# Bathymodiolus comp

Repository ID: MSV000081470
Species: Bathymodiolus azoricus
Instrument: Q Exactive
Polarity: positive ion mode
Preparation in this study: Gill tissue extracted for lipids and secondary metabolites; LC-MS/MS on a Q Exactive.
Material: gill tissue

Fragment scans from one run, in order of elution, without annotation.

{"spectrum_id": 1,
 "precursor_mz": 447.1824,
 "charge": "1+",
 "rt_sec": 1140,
 "ions": {"447.1821": 100, "429.1701": 16, "228.9782": 12, "210.9674": 7, "311.1897": 6, "172.9523": 6, "391.1559": 5, "154.9417": 4, "405.2031": 3, "149.0235": 3, "246.9888": 3, "430.1742": 2, "190.9629": 2, "329.1999": 2, "373.1453": 2, "293.1786": 2, "361.0283": 2, "91.0577": 1, "285.2428": 1, "385.2112": 1, "367.2004": 1}}

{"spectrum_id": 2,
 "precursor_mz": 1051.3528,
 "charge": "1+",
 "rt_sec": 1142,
 "ions": {"867.3336": 100, "536.1575": 99, "534.1569": 97, "680.0486": 88, "865.3342": 85, "866.3407": 44, "698.0589": 42, "435.1873": 32, "535.1593": 28, "538.1697": 25, "990.3043": 24, "598.1189": 22, "868.3340": 19, "104.1072": 18, "537.1587": 18, "479.8570": 17, "477.1317": 17, "596.1104": 15, "678.0510": 14, "475.1207": 14, "679.0551": 14, "681.0523": 13, "655.0128": 13, "637.0089": 13, "673.0252": 12, "916.2591": 12, "682.0718": 12, "600.1258": 11}}

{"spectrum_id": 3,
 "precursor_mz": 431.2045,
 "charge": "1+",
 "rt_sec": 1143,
 "ions": {"431.2106": 100, "311.2579": 92, "213.0009": 71, "120.9663": 35, "195.0031": 27, "413.2044": 19, "98.9846": 12, "351.2505": 12, "312.2621": 10, "375.1785": 8, "231.0113": 7, "174.9852": 7, "194.9894": 7, "176.9925": 6, "393.1886": 6, "156.9746": 5, "214.0022": 5, "81.0704": 4, "313.2233": 4, "95.0861": 4, "97.1016": 4, "83.0861": 4, "66.9755": 3, "121.1015": 3, "69.0705": 3, "295.2115": 3, "333.2399": 3, "135.1168": 3}}

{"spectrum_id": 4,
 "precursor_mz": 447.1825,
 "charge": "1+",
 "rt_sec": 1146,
 "ions": {"447.1823": 100, "429.1700": 17, "228.9783": 10, "210.9677": 7, "172.9519": 6, "311.1890": 5, "391.1542": 4, "149.0233": 4, "154.9414": 4, "405.2084": 3, "246.9886": 3, "430.1761": 2, "190.9628": 2, "373.1457": 2, "293.1776": 1, "91.0579": 1, "329.1994": 1, "385.2112": 1, "361.0273": 1, "136.9308": 1, "192.9584": 1, "285.2432": 1, "367.2002": 1, "229.9827": 1, "57.0705": 1}}

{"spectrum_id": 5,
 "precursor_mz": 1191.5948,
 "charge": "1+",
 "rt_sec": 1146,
 "ions": {"311.2580": 100, "435.1885": 47, "104.1074": 31, "431.2176": 26, "312.2616": 18, "966.3199": 13, "974.3117": 7, "968.3182": 7, "427.2090": 6, "413.2056": 5, "184.0741": 5, "865.3409": 5, "837.2749": 5, "436.1917": 4, "967.3231": 4, "905.2809": 4, "654.5527": 4, "874.3093": 4, "641.9708": 4, "702.7104": 4, "682.7911": 3, "105.1106": 3, "446.7007": 3, "280.2628": 3, "236.9742": 3, "665.9663": 3, "95.8985": 3}}

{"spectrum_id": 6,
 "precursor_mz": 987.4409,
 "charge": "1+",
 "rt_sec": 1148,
 "ions": {"865.3367": 100, "598.1285": 62, "629.1224": 43, "104.1073": 22, "475.1205": 19, "184.0733": 18, "616.1392": 17, "866.3392": 17, "462.1358": 16, "435.1892": 15, "361.9148": 11, "330.9214": 11, "281.9484": 10, "311.2581": 10, "431.2165": 8, "392.9096": 7, "573.0961": 7, "599.1321": 5, "348.9309": 5, "555.0867": 5, "700.2460": 5, "494.3272": 5, "413.2085": 5, "908.3763": 5, "336.8828": 2, "582.1392": 2, "630.1238": 2, "699.7513": 2}}

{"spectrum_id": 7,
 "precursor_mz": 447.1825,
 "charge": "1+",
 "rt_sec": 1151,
 "ions": {"447.1821": 100, "429.1703": 17, "228.9782": 13, "210.9677": 7, "172.9520": 7, "311.1890": 6, "391.1550": 4, "149.0234": 3, "405.2038": 3, "154.9417": 3, "246.9890": 3, "190.9626": 2, "91.0578": 2, "385.2108": 2, "373.1448": 2, "361.0264": 2, "430.1761": 1, "329.2010": 1, "367.2007": 1, "136.9310": 1, "57.0706": 1, "293.1794": 1, "285.2419": 1, "387.1924": 1, "120.9661": 1}}

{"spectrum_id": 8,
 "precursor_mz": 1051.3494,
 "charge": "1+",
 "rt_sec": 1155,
 "ions": {"534.1569": 100, "536.1577": 99, "867.3340": 92, "680.0489": 85, "865.3342": 84, "698.0602": 46, "866.3385": 40, "435.1887": 31, "535.1606": 30, "538.1689": 23, "598.1202": 22, "990.3057": 22, "868.3342": 17, "678.0509": 16, "637.0085": 16, "537.1649": 16, "104.1073": 15, "681.0486": 15, "477.1266": 15, "475.1185": 14, "479.8543": 14, "596.1161": 14, "673.0246": 12, "679.0538": 12, "682.0620": 11, "629.1201": 11, "600.1223": 10, "655.0144": 9}}

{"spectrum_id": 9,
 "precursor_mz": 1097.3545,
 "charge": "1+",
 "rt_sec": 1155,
 "ions": {"435.1867": 100, "865.3350": 86, "534.1568": 79, "867.3337": 76, "536.1601": 70, "680.0496": 68, "698.0577": 47, "866.3453": 36, "104.1077": 36, "535.1609": 36, "598.1173": 23, "538.1667": 21, "868.3435": 12, "990.3056": 11, "436.1920": 11, "477.1328": 11, "311.2584": 11, "596.1038": 8, "678.0414": 8, "741.1049": 8, "651.1067": 8, "537.1658": 8, "682.0592": 8, "696.0574": 8, "942.3303": 8, "681.0521": 7, "991.3032": 7, "931.2608": 6}}

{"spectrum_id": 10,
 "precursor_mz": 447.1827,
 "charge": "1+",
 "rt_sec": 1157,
 "ions": {"447.1821": 100, "429.1700": 15, "228.9785": 12, "210.9678": 8, "311.1886": 6, "172.9520": 6, "391.1561": 4, "405.2027": 4, "149.0231": 3, "154.9416": 3, "190.9625": 3, "246.9895": 2, "385.2103": 2, "373.1438": 2, "430.1747": 2, "293.1768": 2, "367.2011": 2, "361.0255": 2, "91.0577": 2, "329.2001": 1, "71.0861": 1, "285.2434": 1, "192.9582": 1}}

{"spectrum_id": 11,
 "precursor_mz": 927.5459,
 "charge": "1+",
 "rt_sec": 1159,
 "ions": {"311.2577": 100, "335.2575": 57, "431.2172": 53, "432.2203": 49, "433.2226": 12, "312.2618": 11, "474.2611": 11, "413.2060": 10, "435.1903": 9, "475.2617": 9, "304.2632": 8, "414.2091": 8, "280.2625": 8, "243.2103": 7, "336.2617": 7, "261.2219": 7, "177.1639": 6, "155.0105": 6, "216.0634": 6, "81.0705": 5, "95.0860": 5, "93.0703": 4, "476.2679": 4, "67.0549": 4, "104.1076": 3, "198.0528": 2, "237.2222": 2, "120.9659": 2}}

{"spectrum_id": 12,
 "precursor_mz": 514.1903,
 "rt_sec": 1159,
 "ions": {"221.9503": 100, "277.9765": 54, "471.1481": 38, "453.1373": 33, "218.9394": 29, "451.1219": 21, "299.1346": 21, "469.1331": 12, "397.1109": 11, "239.9609": 7, "259.9657": 6, "415.1233": 6, "317.1448": 6, "235.2052": 5, "203.9397": 5, "454.1407": 4, "472.1532": 4, "62.0608": 3, "81.0703": 3, "95.0859": 3, "297.1192": 3, "234.9343": 3, "452.1240": 3, "395.0954": 2, "155.0103": 2, "179.9998": 2, "217.1953": 2, "83.0858": 2}}

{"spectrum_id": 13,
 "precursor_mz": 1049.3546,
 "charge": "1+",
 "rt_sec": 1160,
 "ions": {"865.3362": 100, "534.1571": 94, "678.0516": 49, "536.1736": 28, "435.1881": 26, "696.0657": 25, "866.3381": 18, "596.1141": 13, "475.1197": 13, "104.1071": 12, "477.8584": 11, "635.0088": 11, "988.2951": 11, "477.1368": 9, "629.1197": 9, "653.0162": 8, "622.0296": 8, "679.0515": 7, "598.1268": 7, "914.2599": 7, "459.8492": 4, "311.2582": 4, "865.1755": 3, "671.0302": 3, "680.0656": 3, "770.0952": 3, "752.0801": 3, "891.3297": 3}}

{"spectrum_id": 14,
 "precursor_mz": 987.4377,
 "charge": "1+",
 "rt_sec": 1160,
 "ions": {"865.3359": 100, "598.1281": 72, "629.1215": 52, "104.1072": 28, "475.1193": 27, "616.1381": 26, "184.0732": 22, "462.1375": 21, "866.3444": 18, "435.1872": 16, "361.9139": 14, "311.2578": 13, "330.9200": 12, "573.0937": 11, "536.1718": 6, "431.2165": 6, "281.9489": 6, "436.1895": 5, "555.0849": 5, "699.7402": 4, "427.2087": 4, "908.3719": 4, "599.1265": 4, "413.2050": 4, "630.1245": 4, "379.9267": 4, "628.0923": 3, "700.7382": 3}}

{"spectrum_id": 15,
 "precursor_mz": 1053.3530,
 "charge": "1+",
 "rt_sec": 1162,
 "ions": {"682.0475": 100, "536.1575": 92, "869.3333": 91, "534.1568": 90, "865.3352": 87, "867.3344": 77, "538.1576": 73, "700.0600": 50, "868.3372": 49, "435.1888": 44, "866.3405": 42, "537.1597": 40, "992.3094": 30, "681.0510": 30, "104.1074": 30, "535.1605": 26, "680.0508": 24, "540.1729": 24, "639.0054": 24, "657.0135": 22, "477.1287": 19, "479.1260": 18, "598.1206": 18, "481.8542": 17, "599.1158": 16, "600.1141": 16, "699.0599": 14, "698.0507": 14}}

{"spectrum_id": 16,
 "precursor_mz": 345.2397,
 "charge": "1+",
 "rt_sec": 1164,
 "ions": {"284.2582": 100, "345.2372": 32, "327.2292": 15, "283.2461": 8, "255.1571": 7, "266.2485": 7, "285.2618": 6, "287.1465": 4, "273.1674": 4, "81.0704": 3, "69.0705": 3, "57.0706": 3, "95.0857": 3, "98.9845": 3, "229.1036": 3, "67.0548": 2}}

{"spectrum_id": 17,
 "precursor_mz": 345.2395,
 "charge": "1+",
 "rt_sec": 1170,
 "ions": {"284.2581": 100, "345.2376": 27, "327.2285": 12, "266.2477": 9, "283.2446": 7, "285.2611": 7, "287.1440": 6, "255.1568": 6, "66.8929": 5, "273.1679": 5, "118.0866": 4, "66.8888": 4, "95.0861": 3, "69.0706": 3}}

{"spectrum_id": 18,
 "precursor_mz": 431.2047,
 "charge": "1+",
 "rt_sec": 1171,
 "ions": {"213.0017": 100, "311.2590": 96, "120.9668": 40, "195.0054": 27, "98.9849": 24, "413.2057": 18, "351.2516": 15, "312.2624": 13, "231.0124": 10, "375.1798": 10, "194.9906": 10, "156.9754": 9, "214.0032": 7, "313.2224": 7, "176.9929": 6, "174.9858": 6, "69.0708": 6, "393.1879": 6, "333.2415": 5, "97.1022": 5, "81.0709": 5, "95.0866": 4, "83.0863": 4, "295.2122": 4, "121.1020": 4, "57.0709": 4, "109.1021": 3, "135.1177": 2}}

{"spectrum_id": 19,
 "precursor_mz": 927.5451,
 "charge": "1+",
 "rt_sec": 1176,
 "ions": {"311.2580": 100, "431.2174": 65, "432.2201": 53, "335.2578": 53, "312.2619": 14, "435.1868": 14, "413.2061": 13, "474.2603": 12, "475.2654": 12, "433.2239": 11, "243.2116": 11, "261.2209": 6, "177.1642": 6, "104.1077": 5, "599.3932": 5, "414.2119": 5, "280.2639": 5, "304.2638": 4, "95.0860": 4, "237.2225": 4, "120.9660": 3, "85.0651": 3, "155.0103": 3, "67.0546": 3, "476.2561": 3, "93.0705": 3}}

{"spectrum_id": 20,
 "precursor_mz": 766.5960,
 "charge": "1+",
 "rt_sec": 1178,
 "ions": {"469.3283": 100, "451.3176": 76, "320.2554": 50, "470.3337": 17, "452.3220": 7, "435.1855": 6, "540.1668": 6, "81.0703": 5, "311.2577": 5, "561.6260": 4, "476.9261": 4, "184.0737": 4, "165.7959": 4, "67.9809": 4}}

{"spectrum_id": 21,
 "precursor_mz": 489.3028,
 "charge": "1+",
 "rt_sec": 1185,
 "ions": {"447.1815": 100, "489.2988": 98, "59.0612": 25, "223.9469": 19, "429.1697": 17, "409.2287": 16, "279.9735": 11, "221.9501": 11, "252.9006": 7, "465.1868": 5, "228.9773": 5, "277.9748": 4, "81.0699": 4, "270.9088": 4, "104.1066": 3, "222.9334": 3}}

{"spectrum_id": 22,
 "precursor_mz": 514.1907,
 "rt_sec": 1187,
 "ions": {"221.9502": 100, "277.9763": 50, "453.1374": 34, "471.1480": 33, "218.9393": 29, "299.1342": 21, "451.1221": 20, "397.1115": 13, "469.1325": 11, "317.1447": 7, "239.9607": 7, "415.1221": 7, "259.9662": 5, "235.2050": 5, "203.9398": 4, "454.1397": 4, "472.1523": 4, "234.9345": 3, "297.1184": 3, "217.1951": 3, "252.9454": 3, "395.0966": 3, "62.0607": 3, "452.1243": 2, "121.1012": 2, "179.9996": 2}}

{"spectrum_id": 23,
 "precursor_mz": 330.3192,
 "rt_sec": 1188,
 "ions": {"268.2632": 100, "269.2665": 61, "98.9845": 15, "302.8671": 3, "258.8772": 3, "270.2694": 3, "330.3178": 2}}

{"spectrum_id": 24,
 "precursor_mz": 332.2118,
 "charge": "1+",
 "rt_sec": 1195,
 "ions": {"332.2122": 100, "270.2697": 79, "98.9845": 47, "304.8644": 28, "260.8747": 24, "269.2667": 24, "268.2634": 10, "271.2721": 8, "303.8669": 8, "259.8777": 8, "286.8541": 7, "57.0707": 4, "176.9889": 4, "242.8635": 3, "210.0562": 3, "285.8568": 3, "258.8776": 3, "91.0546": 3, "71.0860": 2, "240.2688": 2, "302.8666": 2, "270.2072": 2, "69.0705": 2, "95.0857": 2, "256.1297": 2, "86.0968": 2, "228.0670": 2, "241.8667": 2}}

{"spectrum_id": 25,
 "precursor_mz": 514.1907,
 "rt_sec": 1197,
 "ions": {"221.9502": 100, "277.9763": 52, "453.1374": 35, "471.1477": 33, "218.9393": 31, "451.1222": 22, "299.1346": 20, "397.1119": 14, "469.1326": 14, "239.9604": 7, "317.1451": 7, "415.1225": 6, "259.9656": 5, "235.2054": 5, "203.9398": 4, "472.1505": 4, "454.1430": 4, "234.9346": 4, "297.1182": 3, "252.9439": 3, "62.0607": 3, "300.1376": 2, "69.0704": 2, "452.1240": 2, "395.0945": 2, "95.0859": 2, "81.0703": 2, "217.1950": 2}}

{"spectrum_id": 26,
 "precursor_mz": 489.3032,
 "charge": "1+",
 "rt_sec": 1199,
 "ions": {"489.2996": 100, "447.1818": 71, "409.2289": 45, "223.9471": 19, "429.1689": 12, "221.9500": 10, "279.9726": 8, "383.2123": 6, "410.2336": 6, "104.1068": 5, "252.8996": 5, "465.1901": 5, "365.1995": 4, "277.9744": 4, "228.9771": 4, "318.3140": 3, "270.9093": 2, "213.0086": 2, "311.1870": 2, "222.9339": 2, "409.1754": 2, "83.0858": 2, "69.0704": 1}}

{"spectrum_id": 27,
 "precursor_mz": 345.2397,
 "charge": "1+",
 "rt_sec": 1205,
 "ions": {"284.2581": 100, "345.2392": 56, "283.2454": 9, "266.2475": 8, "285.2613": 8, "255.1566": 7, "287.1451": 6, "95.0860": 6, "66.9481": 6, "81.0704": 4, "273.1675": 4, "229.1059": 4, "69.0705": 4, "168.0363": 4, "83.0861": 3, "67.0548": 3, "57.0707": 3, "327.2292": 3, "109.1015": 3}}

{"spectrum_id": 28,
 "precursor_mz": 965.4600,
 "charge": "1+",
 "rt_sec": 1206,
 "ions": {"471.1474": 100, "453.1380": 97, "311.2572": 84, "277.9761": 53, "357.9434": 49, "594.1575": 26, "221.9512": 25, "607.1404": 24, "514.1902": 24, "370.9260": 19, "388.9368": 16, "319.9278": 9, "104.1076": 7, "551.1197": 7, "344.9579": 6, "435.1901": 6, "843.3492": 6, "397.1137": 5, "332.9120": 5, "259.9670": 5, "642.6653": 4, "463.0763": 4, "221.9312": 4, "109.1021": 4, "312.2602": 4, "227.2194": 4}}

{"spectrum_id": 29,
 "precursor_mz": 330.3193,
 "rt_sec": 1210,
 "ions": {"268.2631": 100, "269.2664": 60, "98.9845": 15, "302.8667": 4, "258.8770": 4, "270.2698": 3, "330.3178": 2}}

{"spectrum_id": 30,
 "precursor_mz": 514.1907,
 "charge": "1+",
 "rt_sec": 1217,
 "ions": {"221.9502": 100, "277.9763": 55, "453.1372": 36, "471.1478": 31, "218.9392": 31, "299.1342": 21, "451.1218": 20, "397.1117": 12, "469.1322": 11, "239.9610": 9, "317.1451": 7, "203.9397": 5, "259.9658": 5, "415.1227": 5, "235.2050": 4, "234.9339": 4, "472.1506": 4, "454.1391": 3, "217.1944": 3, "395.0945": 3, "297.1193": 3, "95.0859": 2, "62.0606": 2, "179.9998": 2, "252.9453": 2}}

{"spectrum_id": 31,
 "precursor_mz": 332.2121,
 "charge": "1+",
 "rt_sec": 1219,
 "ions": {"332.2123": 100, "270.2697": 85, "98.9845": 49, "304.8644": 31, "260.8746": 28, "269.2667": 24, "303.8672": 12, "286.8537": 10, "271.2727": 10, "268.2633": 10, "259.8778": 7, "176.9891": 5, "242.8644": 5, "210.0560": 4, "302.8667": 3, "258.8769": 3, "285.8572": 3, "95.0858": 2, "91.0545": 2, "228.0664": 2, "57.0706": 2, "100.9886": 2, "240.2679": 2, "71.0859": 2}}

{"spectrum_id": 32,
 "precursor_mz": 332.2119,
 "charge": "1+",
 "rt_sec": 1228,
 "ions": {"332.2123": 100, "270.2697": 83, "98.9845": 44, "304.8643": 33, "260.8746": 31, "269.2664": 24, "303.8676": 13, "286.8535": 11, "268.2633": 9, "271.2726": 9, "259.8775": 8, "242.8632": 5, "258.8772": 4, "176.9885": 4, "210.0559": 3, "285.8562": 3, "302.8666": 2, "91.0546": 2, "180.8638": 2, "228.0665": 2, "240.2679": 2, "57.0706": 2, "322.8383": 2, "83.0860": 2}}

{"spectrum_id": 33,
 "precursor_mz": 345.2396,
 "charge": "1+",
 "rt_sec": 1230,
 "ions": {"284.2583": 100, "345.2359": 18, "266.2477": 8, "283.2455": 8, "255.1561": 8, "287.1456": 7, "285.2618": 7, "95.0859": 6, "66.9955": 6, "81.0706": 5, "69.0704": 4, "273.1672": 4, "57.0705": 4, "83.0859": 3, "327.2295": 3, "67.0548": 3, "109.1014": 3, "229.1043": 3, "121.1013": 3, "343.1604": 3, "97.1014": 3, "123.1172": 3, "168.0361": 3, "104.1072": 3}}

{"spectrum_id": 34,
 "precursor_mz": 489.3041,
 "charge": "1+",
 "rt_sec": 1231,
 "ions": {"489.2983": 100, "409.2287": 52, "447.1817": 48, "223.9469": 20, "221.9504": 10, "279.9727": 9, "365.2014": 8, "429.1705": 8, "410.2310": 7, "383.2123": 6, "213.0089": 5, "277.9745": 4, "252.8988": 4, "362.7830": 2, "89.0597": 2, "137.0448": 2, "318.3123": 2, "465.1870": 2, "228.9773": 2, "71.0858": 2, "451.3089": 1, "336.3234": 1, "429.3322": 1, "95.0854": 1, "429.2794": 1, "57.0703": 1, "104.1071": 1, "85.1011": 1}}

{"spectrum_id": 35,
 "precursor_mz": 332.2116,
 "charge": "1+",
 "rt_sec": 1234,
 "ions": {"332.2122": 100, "270.2697": 81, "98.9845": 50, "304.8643": 28, "260.8746": 27, "269.2666": 22, "268.2631": 11, "303.8675": 11, "286.8534": 8, "271.2726": 8, "259.8774": 7, "176.9893": 5, "258.8769": 4, "242.8634": 4, "210.0555": 4, "285.8584": 4, "302.8665": 3, "57.0705": 2, "240.2685": 2, "322.8377": 2, "100.9887": 2, "228.0670": 2, "81.0703": 2}}

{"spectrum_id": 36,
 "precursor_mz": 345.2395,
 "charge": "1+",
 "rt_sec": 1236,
 "ions": {"284.2581": 100, "345.2359": 17, "266.2478": 9, "285.2604": 8, "283.2449": 8, "255.1561": 6, "95.0857": 6, "81.0703": 5, "273.1663": 5, "287.1458": 4, "327.2285": 4, "57.0705": 4, "109.1012": 4, "83.0858": 3, "69.0704": 3, "279.0932": 3, "67.0548": 3, "104.1073": 3, "229.1034": 3, "118.0862": 3, "121.1011": 2, "343.1600": 2, "97.1011": 2}}

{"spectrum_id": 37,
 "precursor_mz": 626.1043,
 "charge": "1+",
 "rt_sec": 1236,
 "ions": {"580.0983": 100, "582.1138": 79, "626.1033": 43, "66.9236": 37, "521.0647": 36, "581.1061": 25, "475.1433": 22, "345.9005": 21, "523.0797": 19, "579.1020": 18, "307.8862": 18, "363.9111": 17, "471.1473": 17, "522.0772": 15, "297.2401": 10, "104.1072": 10, "473.1453": 10, "351.8770": 10, "524.0734": 10, "520.0637": 8, "455.1265": 7, "277.9775": 7, "279.9734": 7, "514.1927": 7, "519.0465": 7, "343.8865": 6, "289.8755": 6, "583.0597": 5}}

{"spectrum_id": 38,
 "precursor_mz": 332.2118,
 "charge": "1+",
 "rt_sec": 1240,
 "ions": {"332.2122": 100, "270.2698": 82, "98.9845": 41, "304.8644": 31, "260.8747": 28, "269.2665": 23, "303.8676": 10, "268.2633": 10, "259.8777": 9, "271.2727": 8, "286.8537": 8, "176.9885": 4, "242.8642": 4, "210.0567": 3, "258.8762": 3, "285.8566": 3, "57.0706": 3, "91.0547": 3, "302.8678": 2, "240.2687": 2, "228.0667": 2, "180.8636": 2, "69.0705": 2, "100.9887": 2, "174.9393": 2}}

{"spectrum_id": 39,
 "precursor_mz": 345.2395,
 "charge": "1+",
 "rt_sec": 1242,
 "ions": {"284.2593": 100, "345.2399": 53, "266.2487": 9, "283.2467": 8, "255.1577": 6, "285.2628": 6, "287.1484": 6, "95.0865": 5, "66.9565": 5, "273.1684": 4, "57.0708": 4, "83.0864": 3, "81.0705": 3, "279.0949": 3, "297.1056": 3, "343.1608": 3, "229.1062": 3, "327.2320": 3, "69.0707": 3, "67.0552": 2, "109.1018": 2}}

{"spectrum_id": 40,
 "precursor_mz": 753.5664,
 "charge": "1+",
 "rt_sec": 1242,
 "ions": {"451.3198": 100, "325.2359": 34, "452.3230": 13}}

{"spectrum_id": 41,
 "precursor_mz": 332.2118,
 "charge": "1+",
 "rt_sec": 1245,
 "ions": {"332.2122": 100, "270.2697": 75, "98.9845": 40, "304.8644": 30, "260.8746": 27, "269.2668": 24, "303.8671": 12, "268.2634": 9, "259.8773": 9, "286.8539": 8, "271.2728": 7, "242.8640": 5, "176.9882": 4, "285.8571": 3, "210.0565": 3, "258.8775": 2, "240.2685": 2, "57.0705": 2, "322.8381": 2, "302.8673": 2, "100.9886": 2, "91.0546": 2}}

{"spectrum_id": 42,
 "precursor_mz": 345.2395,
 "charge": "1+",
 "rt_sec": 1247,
 "ions": {"284.2581": 100, "345.2392": 69, "266.2477": 8, "255.1566": 8, "283.2467": 7, "285.2623": 7, "287.1471": 5, "95.0860": 5, "273.1670": 5, "81.0705": 4, "83.0859": 3, "229.1047": 3, "276.8708": 3, "69.0706": 3, "279.0938": 3, "97.1018": 3, "301.0786": 3, "118.0866": 3, "57.0706": 3, "109.1015": 3, "272.8736": 3, "343.1626": 3, "98.9847": 2, "89.0601": 2}}

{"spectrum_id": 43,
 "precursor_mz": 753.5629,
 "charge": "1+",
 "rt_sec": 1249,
 "ions": {"451.3185": 100, "325.2325": 30, "452.3231": 14, "104.1074": 6, "435.1892": 3, "436.1923": 3, "184.0723": 3, "659.6532": 2, "200.0655": 2, "256.7921": 2}}

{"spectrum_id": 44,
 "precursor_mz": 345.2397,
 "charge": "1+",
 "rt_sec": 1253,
 "ions": {"284.2580": 100, "345.2383": 32, "266.2475": 9, "255.1564": 8, "283.2458": 7, "287.1460": 6, "95.0861": 5, "285.2614": 5, "273.1669": 4, "343.1606": 4, "81.0704": 4, "109.1015": 3, "229.1050": 3, "69.0705": 3, "83.0861": 3, "279.0955": 3, "57.0706": 3, "97.1016": 3, "327.2308": 2, "272.8737": 2}}

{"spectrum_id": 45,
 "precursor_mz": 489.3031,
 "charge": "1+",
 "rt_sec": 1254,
 "ions": {"489.2986": 100, "409.2286": 51, "447.1815": 31, "223.9470": 14, "221.9501": 9, "383.2124": 7, "279.9732": 7, "213.0102": 6, "410.2323": 6, "89.0600": 6, "429.1670": 5, "365.1995": 5, "277.9734": 4, "133.0852": 3, "318.3143": 3, "195.1217": 3, "252.8988": 3, "57.0704": 3, "336.3239": 2, "186.9932": 2, "336.8014": 1, "339.1835": 1, "71.0859": 1, "95.0855": 1, "362.7802": 1, "177.1113": 1, "321.1746": 1}}

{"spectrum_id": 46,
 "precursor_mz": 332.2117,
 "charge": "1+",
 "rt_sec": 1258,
 "ions": {"332.2122": 100, "270.2696": 80, "98.9845": 42, "304.8643": 31, "260.8746": 30, "269.2665": 21, "303.8672": 13, "268.2631": 10, "259.8776": 9, "286.8543": 9, "271.2727": 8, "242.8638": 4, "176.9882": 4, "285.8563": 4, "258.8759": 3, "210.0556": 3, "302.8660": 3, "240.2678": 2, "91.0546": 2, "100.9888": 2, "57.0705": 2, "322.8381": 2, "241.8662": 2, "95.0859": 2}}

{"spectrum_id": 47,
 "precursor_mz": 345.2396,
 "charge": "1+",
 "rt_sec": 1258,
 "ions": {"284.2582": 100, "345.2379": 27, "283.2459": 10, "266.2485": 8, "255.1559": 7, "287.1460": 7, "285.2612": 6, "95.0858": 5, "81.0704": 5, "69.0706": 4, "273.1683": 4, "343.1619": 4, "229.1045": 3, "109.1016": 3, "57.0706": 3, "83.0861": 3, "71.0861": 3}}

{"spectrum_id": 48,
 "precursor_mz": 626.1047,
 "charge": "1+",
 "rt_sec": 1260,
 "ions": {"580.0992": 100, "582.1136": 78, "521.0599": 34, "626.1050": 33, "471.1451": 30, "297.2401": 25, "581.1115": 22, "363.9111": 21, "473.1428": 21, "475.1421": 20, "579.1027": 19, "345.9012": 19, "351.8712": 16, "523.0758": 12, "524.0731": 11, "519.0484": 10, "453.1379": 9, "301.1407": 9, "517.0507": 8, "307.8841": 7, "323.8795": 6, "277.9750": 6, "407.9016": 6, "539.0746": 6, "292.7504": 6, "211.7963": 5, "279.9761": 5, "546.3986": 5}}

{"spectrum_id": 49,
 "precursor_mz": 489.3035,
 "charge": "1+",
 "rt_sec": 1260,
 "ions": {"489.2990": 100, "409.2284": 53, "447.1821": 35, "223.9473": 14, "383.2141": 9, "410.2297": 8, "279.9737": 7, "221.9504": 7, "213.0098": 6, "365.2001": 5, "429.1686": 5, "89.0596": 4, "318.3124": 4, "186.9930": 4, "336.3243": 3, "362.7798": 3, "252.8981": 2, "277.9756": 2, "465.1911": 1, "336.8034": 1, "57.0705": 1, "81.0700": 1}}

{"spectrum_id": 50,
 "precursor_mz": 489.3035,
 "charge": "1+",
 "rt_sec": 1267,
 "ions": {"489.2995": 100, "409.2288": 50, "447.1815": 30, "223.9467": 16, "410.2298": 8, "383.2150": 7, "279.9738": 7, "66.8811": 6, "221.9501": 6, "213.0095": 6, "318.3133": 5, "365.2006": 5, "429.1686": 4, "277.9753": 4, "362.7776": 3, "186.9941": 3, "252.8992": 3, "336.3263": 2, "241.9571": 2, "59.0498": 1, "336.8020": 1, "447.1223": 1, "465.1875": 1, "95.0851": 1, "81.0702": 1}}

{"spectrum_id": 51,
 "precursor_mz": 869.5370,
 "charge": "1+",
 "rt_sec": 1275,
 "ions": {"869.5371": 100, "559.2508": 14, "737.4936": 7, "560.2535": 2, "738.4966": 2, "427.2079": 1, "104.1076": 1}}
